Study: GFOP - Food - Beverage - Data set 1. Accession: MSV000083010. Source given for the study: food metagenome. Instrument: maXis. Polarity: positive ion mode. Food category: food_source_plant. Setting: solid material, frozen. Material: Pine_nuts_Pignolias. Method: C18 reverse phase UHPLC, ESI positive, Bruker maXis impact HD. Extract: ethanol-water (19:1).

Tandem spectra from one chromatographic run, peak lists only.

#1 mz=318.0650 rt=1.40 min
DOMINANT [>30%] | 139.039 / 179.016 / 211.006
INTERMEDIATE [10-30%] | 165.001 / 185.026 / 211.036 / 213.023 / 236.036
MINOR [<10%] | 111.047 / 120.010 / 123.045 / 137.005 / 140.040 / 149.059 / 151.021 / 154.062 / 155.017 / 157.031 / 161.019 / 181.050 / 183.012 / 196.021 / 212.005 / 221.014 / 238.056 / 254.047 / 282.045 / 300.054

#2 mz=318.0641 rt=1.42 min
DOMINANT [>30%] | 139.039 / 179.017 / 211.006
INTERMEDIATE [10-30%] | 151.022 / 165.000 / 185.026 / 211.041 / 212.008 / 213.021 / 236.038
MINOR [<10%] | 111.043 / 120.012 / 123.029 / 123.043 / 137.007 / 140.043 / 150.065 / 153.004 / 157.032 / 181.048 / 221.014 / 223.030 / 227.035 / 238.054 / 239.036 / 254.049 / 282.041 / 300.054

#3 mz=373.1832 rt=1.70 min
DOMINANT [>30%] | 373.184
INTERMEDIATE [10-30%] | 138.055 / 144.064 / 371.168
MINOR [<10%] | 126.057 / 168.068

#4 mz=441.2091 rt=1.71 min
DOMINANT [>30%] | 441.210
MINOR [<10%] | 173.028 / 177.010 / 219.016 / 234.989 / 237.029 / 389.151

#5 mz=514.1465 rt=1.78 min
DOMINANT [>30%] | 85.029 / 145.051 / 153.055 / 347.093
INTERMEDIATE [10-30%] | 97.028 / 111.080 / 127.039 / 129.055 / 156.043 / 169.122 / 171.064 / 185.042 / 187.134 / 276.105 / 371.168 / 405.145
MINOR [<10%] | 107.085 / 109.027 / 147.067 / 151.114 / 192.041 / 201.032 / 203.078 / 285.031 / 287.045 / 355.099 / 363.064 / 381.071

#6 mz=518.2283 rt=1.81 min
DOMINANT [>30%] | 518.230
INTERMEDIATE [10-30%] | 185.044 / 347.095 / 371.168
MINOR [<10%] | 112.012 / 169.046 / 191.033 / 192.038 / 193.048 / 201.041 / 202.040 / 219.014 / 348.096 / 349.107 / 355.104 / 372.171 / 515.205 / 516.213

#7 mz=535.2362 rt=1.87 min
DOMINANT [>30%] | 535.237
INTERMEDIATE [10-30%] | 533.219
MINOR [<10%] | 353.155 / 361.149

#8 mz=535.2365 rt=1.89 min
DOMINANT [>30%] | 533.222 / 535.236
MINOR [<10%] | 195.077 / 216.081 / 353.158 / 373.182

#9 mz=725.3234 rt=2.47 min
DOMINANT [>30%] | 165.091
INTERMEDIATE [10-30%] | 166.095 / 183.102
MINOR [<10%] | 107.050 / 109.101 / 137.096 / 145.049 / 163.060 / 327.144 / 345.155

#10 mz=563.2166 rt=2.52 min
DOMINANT [>30%] | 401.111 / 419.123
INTERMEDIATE [10-30%] | 127.039 / 145.049 / 165.092 / 385.147 / 402.119 / 420.124
MINOR [<10%] | 85.029 / 91.041 / 99.045 / 109.029 / 201.061 / 210.065 / 281.071 / 282.086 / 383.100 / 417.083 / 421.131 / 437.142

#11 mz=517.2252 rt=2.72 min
DOMINANT [>30%] | 349.111 / 517.226
INTERMEDIATE [10-30%] | 350.118
MINOR [<10%] | 385.097 / 515.203

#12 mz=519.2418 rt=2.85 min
DOMINANT [>30%] | 517.226 / 519.241
MINOR [<10%] | 371.165 / 373.187 / 516.209
